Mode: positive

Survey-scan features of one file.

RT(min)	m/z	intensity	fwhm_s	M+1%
0.70	128.021	1.5e2	5	-
0.71	109.998	8.0e2	3	-
0.71	640.880	7.3e2	4	-
0.71	223.986	6.8e2	4	-
0.71	638.881	6.2e2	4	-
0.71	639.883	5.6e2	4	-
0.71	182.960	5.4e2	4	-
0.71	641.879	4.9e2	4	-
0.71	382.930	3.8e2	4	-
0.71	642.875	3.4e2	3	55
0.71	111.010	3.3e2	5	-
0.71	112.007	3.1e2	5	-
0.71	384.927	2.6e2	4	-
0.71	669.834	2.1e2	3	-
0.71	184.962	2.0e2	4	21
0.71	183.965	2.0e2	3	-
0.71	114.989	1.9e2	5	-
0.71	254.943	1.6e2	4	-
0.71	410.923	1.6e2	4	-
0.71	672.830	1.5e2	4	-
0.71	524.901	1.5e2	4	-
0.71	151.036	1.4e2	5	-
0.71	526.901	1.4e2	3	-
0.71	385.923	1.3e2	3	-
0.71	610.883	1.1e2	3	-
0.71	270.948	1.1e2	4	-
0.71	673.830	1.1e2	3	-
0.71	527.891	1.1e2	3	-
0.71	755.859	9.4e1	3	-
0.71	386.922	8.4e1	4	-
0.71	231.927	8.0e1	5	-
0.72	200.971	4.8e2	3	-
0.72	225.989	2.7e2	4	21
0.72	268.948	2.2e2	4	-
0.72	213.916	1.9e2	4	-
0.72	670.837	1.8e2	3	-
0.72	201.977	1.6e2	4	-
0.72	140.964	1.4e2	5	-
0.72	414.883	1.3e2	4	-
0.72	411.920	1.1e2	4	-
0.72	269.949	9.4e1	4	-
0.72	611.897	9.1e1	4	-
0.72	754.863	8.3e1	4	-
0.72	450.902	8.2e1	4	-
0.72	110.264	7.8e1	3	-
0.73	224.992	2.3e2	4	-
0.73	383.931	2.1e2	4	-
0.73	415.878	1.2e2	4	-
0.73	412.921	1.2e2	3	-
0.73	613.877	1.0e2	3	-
0.73	525.908	1.0e2	4	-
0.73	296.947	8.8e1	3	-
0.73	614.885	8.1e1	3	-
0.76	322.866	6.3e2	2	-
0.76	321.871	2.7e2	2	-
0.76	351.819	2.0e2	2	-
0.77	488.787	3.7e2	2	-
0.77	472.816	8.7e1	2	-
0.78	526.755	2.0e2	2	-
0.79	542.728	9.7e2	3	-
0.79	458.768	8.2e2	3	-
0.79	544.728	5.4e2	3	-
0.79	460.768	3.6e2	3	-
0.79	718.611	2.3e2	2	-
0.79	548.693	2.1e2	2	-
0.79	800.569	1.8e2	2	-
0.79	274.874	1.7e2	3	-
0.80	290.844	3.0e3	3	4
0.80	206.880	1.8e3	3	-
0.80	122.923	1.1e3	4	-
0.80	292.848	9.7e2	3	-
0.80	208.886	6.0e2	3	-
0.80	124.924	2.0e2	3	-
0.81	112.897	7.3e2	2	-
0.82	222.990	4.4e2	2	-
0.83	204.870	2.9e2	2	-
0.83	375.868	9.3e1	2	-
0.83	383.842	7.9e1	2	-
0.84	185.034	5.5e2	4	-
0.84	171.017	1.7e2	2	-
0.84	340.801	1.2e2	2	-
0.84	105.111	7.7e1	3	-
0.85	130.046	5.1e2	4	-
0.85	102.055	1.5e2	3	-
0.85	174.897	1.4e2	5	-
0.86	148.059	5.5e2	8	-
0.86	104.070	2.5e2	2	-
0.86	215.022	1.0e2	3	-
0.87	147.076	4.0e2	6	-
0.87	219.027	1.9e2	5	-
0.88	104.105	2.4e2	3	-
0.88	563.231	8.8e1	2	-
0.88	249.037	8.2e1	3	-
0.89	456.120	2.3e2	2	-
0.90	293.062	9.1e2	3	-
0.90	138.055	2.4e2	2	-
0.91	116.068	4.5e2	2	-
0.91	490.178	4.5e2	4	-
0.91	489.192	2.8e2	4	-
0.92	543.128	1.1e3	3	-
0.92	325.113	6.0e2	3	17
0.92	276.118	5.6e2	3	-
0.92	705.181	3.2e2	2	-
0.92	127.038	2.8e2	3	-
0.92	343.126	2.6e2	2	-
0.92	544.139	2.6e2	3	-
0.92	277.112	1.8e2	4	-
0.92	161.092	1.8e2	3	-
0.92	545.132	1.7e2	2	-
0.92	523.184	1.2e2	2	-
0.92	123.056	1.2e2	2	-
0.93	503.210	2.1e2	4	-
0.93	145.050	1.9e2	3	-
0.93	707.207	1.1e2	4	35
0.93	268.105	1.0e2	2	-
0.93	163.061	9.6e1	3	-
0.93	217.132	8.3e1	3	-
0.94	1065.310	2.8e2	4	39
0.94	1750.530	1.1e2	3	-
0.94	134.047	9.6e1	8	-
0.94	261.040	8.5e1	4	-
0.95	381.063	3.7e3	11	-
0.95	382.080	1.0e3	9	-
0.95	383.079	7.6e2	9	17
0.95	723.193	6.6e2	3	22
0.95	365.105	3.3e2	6	18
0.95	460.202	2.9e2	4	-
0.95	381.547	1.0e2	2	-
0.95	1066.306	9.2e1	3	65
0.96	263.015	5.9e2	13	-
0.96	185.009	1.5e2	2	-
0.96	738.147	9.5e1	11	69
0.96	1139.254	8.0e1	6	-
0.96	1543.361	7.8e1	3	-
0.96	799.128	7.7e1	7	-
0.97	623.062	2.5e2	3	24
0.97	118.086	2.3e2	5	-
0.97	585.103	1.6e2	3	-
0.97	169.014	8.3e1	2	-
0.98	242.989	6.3e2	3	-
0.99	277.032	3.0e2	7	-
1.01	455.017	8.3e1	3	-
1.06	396.039	8.1e1	7	34
1.24	276.121	1.7e2	4	-
1.31	514.129	9.9e1	2	-
1.32	118.086	2.2e2	3	-
1.32	152.056	1.3e2	4	-
1.33	277.032	1.9e2	2	-
1.34	185.008	2.7e2	6	8
1.36	277.036	1.0e2	4	-
1.44	150.059	1.6e2	7	11
1.45	133.033	1.0e2	7	-
1.51	242.991	3.3e2	5	-
1.51	169.012	2.8e2	3	-
1.51	449.973	1.2e2	3	-
1.51	113.025	1.2e2	5	6
1.51	462.976	9.7e1	4	-
1.51	141.020	8.3e1	2	-
1.51	143.036	8.2e1	6	-
1.51	125.023	8.2e1	4	-
1.53	129.019	2.0e2	6	-
1.53	440.986	8.8e1	4	-
1.54	393.984	3.2e2	4	16
1.54	437.979	2.8e2	2	-
1.54	139.003	2.4e2	5	-
1.54	438.982	1.9e2	4	-
1.54	409.020	7.7e1	3	-
1.56	130.050	8.1e1	14	-
1.57	337.089	3.8e2	6	31
1.57	673.173	1.2e2	7	40
1.58	673.179	1.4e2	7	35
1.80	130.052	9.1e1	5	-
1.81	322.082	4.2e2	3	28
1.81	643.166	2.4e2	3	-
1.82	330.059	1.7e2	5	19
1.84	113.034	2.1e2	4	-
1.85	416.016	7.8e1	3	-
1.88	613.159	1.1e2	4	-
1.89	182.079	5.4e2	6	-
1.89	165.053	3.8e2	6	-
1.89	136.075	2.3e2	5	11
1.89	101.022	1.6e2	5	10
1.89	407.999	1.1e2	4	25
1.89	289.975	9.3e1	5	-
1.89	183.086	8.5e1	6	-
1.89	123.043	8.4e1	5	-
1.89	123.045	8.7e1	4	-
1.90	346.057	1.6e2	4	-
1.90	152.059	7.8e1	6	-
1.96	348.070	2.8e2	4	-
1.98	268.500	1.6e2	3	-
1.99	136.059	6.9e2	3	10
1.99	269.111	6.3e2	4	17
1.99	268.572	9.5e1	2	-
2.05	152.058	1.1e2	5	-
2.09	158.963	7.7e1	12	-
2.13	334.162	2.2e2	3	-
2.19	261.146	1.1e2	3	-
2.27	351.105	1.0e2	5	-
2.28	335.128	7.7e1	5	-
2.36	374.110	1.1e2	3	-
2.42	321.094	1.2e2	2	-
2.42	305.121	9.5e1	4	17
2.43	336.053	7.6e1	3	-
2.55	121.085	1.2e2	3	-
2.55	120.075	6.4e2	3	-
2.55	167.094	1.4e2	3	-
2.62	368.100	9.1e1	4	-
2.66	370.001	1.2e2	4	-
2.66	203.140	1.1e2	4	-
2.68	281.153	1.1e2	3	-
2.71	220.115	5.2e2	3	-
2.71	441.150	5.0e2	3	-
2.74	219.132	2.1e2	2	-
2.85	219.051	8.8e1	3	-
2.86	203.140	1.7e2	3	-
2.86	233.150	1.2e2	3	-
2.93	319.137	1.4e2	3	-
2.93	350.067	1.4e2	3	-
2.93	335.113	1.2e2	4	-
2.93	135.101	8.8e1	4	-
3.04	158.963	1.3e2	100	8
3.09	231.171	9.7e1	3	-
3.11	235.144	3.8e2	3	-
3.11	229.155	9.4e1	8	-
3.21	205.095	5.6e2	3	17
3.21	189.072	1.9e2	3	-
3.22	593.195	2.8e2	3	-
3.24	307.169	2.3e2	4	20
3.27	177.055	1.4e2	4	-
3.36	231.169	3.1e2	3	-
3.37	386.087	1.1e2	4	-
3.37	826.093	9.9e1	3	66
3.37	178.058	9.1e1	4	-
3.43	444.212	1.4e2	3	-
3.45	609.173	8.5e1	4	-
3.55	347.131	8.5e1	3	-
3.56	177.054	2.9e2	5	-
3.61	563.141	1.2e2	3	30
3.61	580.136	1.1e2	3	-
3.62	436.175	1.5e2	11	-
3.63	581.142	3.8e3	4	40
3.64	438.190	1.7e2	8	-
3.67	325.107	1.8e2	2	-
3.70	611.158	4.8e2	3	30
3.71	655.186	4.3e2	3	36
3.71	493.135	1.6e2	4	-
3.73	581.146	1.2e3	3	31
3.79	595.155	1.2e2	3	-
3.80	265.155	9.4e1	2	-
3.81	581.116	7.1e3	4	-
3.81	582.150	3.6e3	6	21
3.81	1161.287	3.0e2	5	59
3.81	563.135	2.6e2	4	28
3.81	613.137	1.9e2	6	-
3.81	1214.199	1.6e2	5	87
3.81	634.060	8.5e1	9	-
3.81	1741.438	2.4e2	3	90
3.81	579.133	1.9e2	6	-
3.82	580.140	2.6e2	7	-
3.83	607.601	9.2e1	6	105
3.87	245.185	2.1e2	3	-
3.89	1145.302	9.4e1	3	-
3.90	566.154	2.0e3	3	24
3.90	547.142	2.2e2	3	27
3.90	233.087	1.0e2	3	-
3.91	458.220	1.7e2	4	-
3.91	463.174	8.3e1	3	-
3.92	209.153	2.6e2	4	-
3.92	442.129	1.0e2	4	-
3.94	612.161	2.0e3	3	26
3.94	610.149	1.6e2	3	-
3.94	664.069	1.5e2	3	-
3.94	665.078	1.2e2	3	-
3.97	757.210	1.1e2	4	-
3.98	175.149	8.9e1	2	-
3.99	565.149	2.4e3	3	-
3.99	727.201	8.6e1	4	-
3.99	291.178	7.7e1	3	-
4.01	595.162	2.4e2	3	30
4.03	609.176	8.3e1	3	-
4.03	610.132	7.6e1	3	-
4.04	652.806	1.3e2	3	71
4.06	245.188	1.6e2	3	-
4.08	565.111	6.8e3	3	-
4.08	566.153	4.5e3	5	22
4.08	547.141	5.9e2	4	27
4.08	1693.442	5.0e2	4	87
4.08	1129.297	4.2e2	3	53
4.08	565.719	2.2e2	3	-
4.08	565.832	1.3e2	2	-
4.08	618.065	8.1e1	6	-
4.08	592.110	8.1e1	4	63
4.08	1746.345	7.9e1	5	-
4.09	1182.217	2.0e2	4	93
4.10	664.070	7.7e1	9	-
4.13	450.106	1.6e3	3	20
4.13	431.097	2.5e2	3	23
4.13	1577.397	8.4e1	3	-
4.14	448.099	2.9e2	3	-
4.14	447.093	9.9e1	3	-
4.16	773.189	7.8e1	2	-
4.17	618.072	8.2e1	3	-
4.18	547.141	2.5e2	4	-
4.19	565.139	5.2e3	4	-
4.19	551.140	1.1e2	2	-
4.22	595.162	1.3e3	3	28
4.25	463.106	3.7e3	2	-
4.25	464.120	1.3e3	4	24
4.25	445.110	6.5e2	4	23
4.25	462.114	2.2e2	4	-
4.25	979.150	9.1e1	3	-
4.25	978.160	1.0e2	3	-
4.26	236.179	4.8e2	2	-
4.30	596.166	4.7e3	4	22
4.30	433.112	7.1e2	4	-
4.30	1244.244	9.5e1	3	-
4.30	648.076	2.5e2	4	-
4.30	1242.229	2.1e2	4	-
4.30	649.079	1.8e2	4	37
4.36	480.223	3.3e2	3	22
4.36	579.169	6.5e2	3	24
4.37	239.127	3.4e2	2	-
4.38	741.200	9.4e1	2	-
4.40	565.155	4.4e2	5	28
4.40	179.069	3.5e2	3	-
4.40	197.080	2.4e2	2	-
4.40	105.034	1.5e2	4	-
4.40	799.137	1.2e2	3	-
4.40	395.097	9.1e1	4	-
4.40	355.105	9.1e1	3	-
4.41	757.194	2.9e3	3	36
4.41	225.150	8.4e1	3	22
4.42	655.182	1.6e2	3	44
4.42	771.209	1.1e2	4	-
4.43	787.206	4.0e3	3	37
4.43	626.176	2.3e3	3	26
4.43	679.090	1.3e2	2	-
4.44	678.088	1.3e2	3	-
4.46	535.140	1.3e3	3	29
4.47	480.222	2.3e2	3	37
4.50	737.081	1.1e2	4	-
4.50	579.170	1.1e2	6	-
4.54	332.209	1.2e2	3	-
4.55	626.181	1.0e2	4	-
4.56	279.175	9.3e1	3	-
4.57	434.117	9.2e2	4	18
4.57	604.284	9.3e1	4	-
4.58	604.273	1.0e2	4	-
4.58	433.101	2.5e3	3	-
4.58	609.180	5.9e2	3	25
4.59	757.193	4.3e2	3	41
4.59	346.215	1.4e2	4	-
4.60	579.168	2.0e2	3	-
4.62	347.169	1.4e2	4	-
4.62	163.134	1.0e2	3	-
4.65	577.150	8.6e1	6	47
4.66	503.189	3.5e2	3	-
4.66	311.129	1.1e2	4	-
4.66	593.151	9.8e1	3	-
4.66	323.126	8.4e1	2	-
4.68	757.192	1.7e2	2	-
4.70	1392.271	1.6e2	3	115
4.71	448.126	1.9e3	4	-
4.71	429.112	1.4e3	4	-
4.71	430.123	3.8e2	4	-
4.71	947.163	2.0e2	4	47
4.71	946.161	1.9e2	3	-
4.71	915.227	1.7e2	4	54
4.71	351.091	9.8e1	4	20
4.72	411.106	1.2e2	4	29
4.74	463.118	1.6e3	4	24
4.74	639.189	2.7e2	2	-
4.75	669.159	2.5e2	4	33
4.76	655.184	9.1e1	3	-
4.77	271.060	3.2e2	3	-
4.78	479.114	8.6e1	3	-
4.81	577.154	1.1e2	7	-
4.85	801.219	2.5e3	3	39
4.86	477.124	3.8e3	3	-
4.86	459.126	4.9e2	3	27
4.86	969.262	3.7e2	2	50
4.86	1293.347	1.4e2	3	-
4.87	741.198	3.3e3	4	36
4.87	478.137	1.2e3	4	27
4.87	333.095	2.1e2	4	-
4.87	1233.325	1.9e2	3	58
4.88	331.063	3.1e3	3	-
4.88	494.129	1.6e3	3	-
4.88	332.082	1.0e3	4	-
4.88	495.140	3.8e2	4	-
4.88	331.519	1.0e2	2	-
4.88	985.256	8.7e1	3	-
4.88	330.077	8.0e1	4	-
4.90	772.213	3.7e3	4	26
4.90	1263.341	4.9e2	4	70
4.90	1541.413	7.7e1	2	-
4.90	825.125	1.3e2	4	-
4.90	824.116	1.1e2	3	-
4.92	347.080	8.1e1	4	-
